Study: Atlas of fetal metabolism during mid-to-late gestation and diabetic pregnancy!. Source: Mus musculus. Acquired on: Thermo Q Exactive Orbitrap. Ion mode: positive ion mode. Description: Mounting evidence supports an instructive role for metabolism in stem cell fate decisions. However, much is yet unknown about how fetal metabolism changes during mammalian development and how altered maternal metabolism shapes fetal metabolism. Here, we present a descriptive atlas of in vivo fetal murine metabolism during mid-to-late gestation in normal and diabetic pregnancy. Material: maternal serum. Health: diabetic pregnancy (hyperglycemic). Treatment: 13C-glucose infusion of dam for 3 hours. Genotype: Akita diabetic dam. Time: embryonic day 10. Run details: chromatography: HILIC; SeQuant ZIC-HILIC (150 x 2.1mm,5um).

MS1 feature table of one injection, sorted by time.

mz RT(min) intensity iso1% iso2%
190.0139 3.96 1.6e4 - -
401.0759 3.96 1.3e4 - -
166.0610 4.02 2.8e5 10 10
334.1576 4.02 2.1e5 10 -
229.1537 4.02 1.8e5 11 -
199.1559 4.02 1.5e5 - -
329.1409 4.02 1.1e5 - -
103.0543 4.02 1.0e5 12 -
114.0331 4.02 8.8e4 - -
114.0521 4.02 8.0e4 - -
297.1635 4.02 7.4e4 - -
276.1946 4.02 6.9e4 - -
350.1194 4.02 6.8e4 33 -
148.1327 4.02 6.6e4 - -
166.1122 4.02 5.7e4 - -
237.0862 4.02 5.7e4 - -
114.0619 4.02 5.6e4 - -
447.3568 4.02 5.5e4 33 -
313.1743 4.02 4.7e4 - -
175.1072 4.02 4.6e4 - -
215.0935 4.02 4.6e4 - -
203.1381 4.02 4.3e4 - -
114.0717 4.02 2.6e4 - -
314.1581 4.02 2.6e4 - -
269.1484 4.02 2.5e4 - -
150.0757 4.02 2.3e4 - -
401.2459 4.02 2.0e4 - -
171.0992 4.02 1.9e4 - -
226.0233 4.02 1.7e4 - -
318.1420 4.02 1.7e4 - -
166.1089 4.07 3.5e5 10 -
331.1636 4.07 3.2e5 22 -
300.1735 4.07 3.0e5 8 -
141.0653 4.07 2.9e5 - -
166.0799 4.07 2.6e5 - -
114.0550 4.07 2.5e5 7 -
166.0783 4.07 2.5e5 - -
188.0675 4.07 2.2e5 - -
211.1274 4.07 1.8e5 - -
295.1568 4.07 1.5e5 - -
226.0813 4.07 1.5e5 - -
404.2163 4.07 1.3e5 28 -
200.2366 4.07 1.3e5 15 -
132.1015 4.07 1.2e5 - -
149.0593 4.07 1.0e5 - -
212.0125 4.07 1.0e5 - -
166.0952 4.07 9.7e4 - -
241.1536 4.07 9.6e4 16 -
212.0837 4.07 8.6e4 - -
330.1442 4.07 7.9e4 - -
425.2240 4.07 7.8e4 - -
212.0858 4.07 6.8e4 - -
213.0936 4.07 5.9e4 - -
131.0488 4.07 5.9e4 - -
120.0949 4.07 5.3e4 - -
120.0456 4.07 5.0e4 - -
158.0643 4.07 4.8e4 - -
336.1904 4.07 4.8e4 - -
383.2159 4.07 4.4e4 - -
276.1429 4.07 3.9e4 - -
652.3737 4.07 3.8e4 48 -
77.0383 4.07 3.3e4 - -
299.1699 4.07 3.2e4 - -
342.0988 4.07 3.1e4 - -
317.1385 4.07 3.0e4 - -
107.0491 4.07 2.8e4 - -
167.0751 4.07 2.7e4 - -
171.1370 4.07 2.7e4 - -
346.1302 4.07 2.7e4 - -
185.0567 4.07 2.6e4 - -
548.2940 4.07 2.4e4 - -
329.0827 4.07 2.3e4 - -
117.1021 4.07 2.3e4 - -
200.0912 4.07 2.1e4 - -
180.0320 4.07 2.1e4 - -
422.2137 4.07 2.0e4 - -
178.0350 4.07 1.9e4 - -
445.3402 4.07 1.7e4 - -
254.1223 4.07 1.6e4 - -
169.1330 4.07 1.6e4 - -
353.1294 4.07 1.6e4 - -
196.1172 4.07 1.5e4 - -
166.0641 4.12 3.2e5 9 8
209.1206 4.12 3.0e5 - -
166.0930 4.12 2.8e5 - -
166.1414 4.12 2.7e5 11 -
210.1240 4.12 2.1e5 - -
166.0915 4.12 1.7e5 - -
210.0494 4.12 1.4e5 - -
167.0830 4.12 1.3e5 - -
298.1132 4.12 1.2e5 14 -
166.1143 4.12 1.2e5 - -
338.0854 4.12 1.2e5 - -
181.0521 4.12 1.2e5 - -
296.1601 4.12 1.0e5 - -
168.0897 4.12 1.0e5 - -
419.2040 4.12 9.7e4 38 22
166.0762 4.12 8.9e4 - -
212.0627 4.12 8.8e4 - -
212.1049 4.12 8.8e4 - -
213.1340 4.12 7.8e4 - -
166.0971 4.12 7.5e4 - -
339.0889 4.12 6.7e4 - -
138.0545 4.12 5.9e4 - -
240.1414 4.12 5.5e4 - -
118.0650 4.12 5.5e4 - -
244.0626 4.12 5.1e4 - -
344.1056 4.12 5.1e4 - -
114.0978 4.12 4.9e4 - -
472.1794 4.12 3.9e4 - -
382.1986 4.12 3.9e4 - -
207.1122 4.12 3.5e4 - -
191.1100 4.12 3.4e4 - -
212.0806 4.12 3.3e4 - -
212.1359 4.12 3.2e4 - -
324.1273 4.12 3.2e4 - -
195.0872 4.12 3.1e4 - -
184.1172 4.12 3.1e4 - -
212.1144 4.12 2.9e4 - -
91.0538 4.12 2.8e4 - -
266.1393 4.12 2.5e4 - -
143.1175 4.12 2.5e4 - -
215.1018 4.12 2.5e4 - -
394.1871 4.12 2.1e4 - -
230.0992 4.12 2.0e4 - -
365.2053 4.12 1.9e4 - -
189.1479 4.12 1.6e4 - -
174.1271 4.12 1.5e4 - -
166.0307 4.17 1.6e5 - -
212.1753 4.17 7.9e4 - -
316.1353 4.17 7.5e4 - -
166.0563 4.17 7.5e4 - -
302.1586 4.17 7.3e4 - -
166.0992 4.17 6.2e4 - -
322.1554 4.17 5.6e4 - -
340.0922 4.17 5.5e4 - -
406.1315 4.17 4.2e4 - -
120.1153 4.17 3.1e4 - -
421.1357 4.17 2.6e4 - -
196.1269 4.17 2.6e4 - -
158.1692 4.17 2.6e4 - -
212.0518 4.17 2.6e4 - -
167.1103 4.17 2.3e4 - -
352.1256 4.17 2.1e4 - -
316.1604 4.17 2.0e4 - -
183.0678 4.17 1.9e4 - -
114.0574 4.17 1.9e4 - -
327.1535 4.17 1.9e4 - -
152.0371 4.17 1.7e4 - -
476.2576 4.17 1.6e4 - -
183.0411 4.17 1.5e4 - -
162.0756 4.22 2.2e5 10 -
258.0799 4.22 8.9e4 - -
298.1658 4.22 5.7e4 - -
88.0844 4.22 5.6e4 - -
341.0956 4.22 5.6e4 - -
252.0527 4.22 5.3e4 - -
212.0146 4.22 5.1e4 - -
88.0537 4.22 4.8e4 - -
281.1389 4.22 4.6e4 - -
166.0258 4.22 3.9e4 - -
446.2169 4.22 3.2e4 - -
301.1380 4.22 2.6e4 - -
413.1216 4.22 2.1e4 - -
148.0599 4.22 2.0e4 - -
119.0701 4.28 1.8e5 - -
254.1395 4.28 9.5e4 - -
214.0983 4.28 9.0e4 - -
159.0621 4.28 6.5e4 - -
299.1618 4.28 6.2e4 - -
252.1238 4.28 5.8e4 - -
101.0598 4.28 5.5e4 - -
228.1222 4.28 3.8e4 - -
255.1334 4.28 3.5e4 - -
360.0672 4.28 3.3e4 - -
269.0731 4.28 2.9e4 - -
350.1428 4.28 2.9e4 - -
227.1380 4.28 2.8e4 - -
166.0496 4.28 2.7e4 - -
257.0834 4.28 1.9e4 - -
147.0758 4.28 1.7e4 - -
132.1411 4.33 2.5e5 - -
262.1637 4.33 1.7e5 13 -
268.1742 4.33 1.6e5 - -
88.0673 4.33 8.8e4 - -
88.0979 4.33 8.4e4 - -
175.0706 4.33 7.0e4 - -
212.1040 4.33 6.3e4 - -
144.1468 4.33 5.3e4 - -
412.2329 4.33 4.7e4 - -
212.1109 4.33 4.7e4 - -
122.0810 4.33 4.1e4 - -
194.0474 4.33 3.8e4 - -
297.1795 4.33 3.6e4 - -
101.0711 4.33 3.3e4 - -
208.0979 4.33 3.2e4 - -
144.0799 4.33 3.1e4 - -
162.0212 4.33 2.8e4 - -
330.0582 4.33 2.8e4 - -
326.2058 4.33 2.5e4 - -
